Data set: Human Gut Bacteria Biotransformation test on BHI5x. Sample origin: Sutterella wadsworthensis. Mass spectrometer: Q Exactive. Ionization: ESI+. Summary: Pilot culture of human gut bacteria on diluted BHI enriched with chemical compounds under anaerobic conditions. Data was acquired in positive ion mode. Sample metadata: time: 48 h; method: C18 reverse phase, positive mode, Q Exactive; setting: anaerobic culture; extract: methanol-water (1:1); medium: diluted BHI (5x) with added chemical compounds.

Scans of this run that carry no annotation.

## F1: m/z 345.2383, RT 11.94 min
62.9823 = 48, 67.8882 = 6, 90.9768 = 7, 215.9735 = 6, 345.2386 = 100
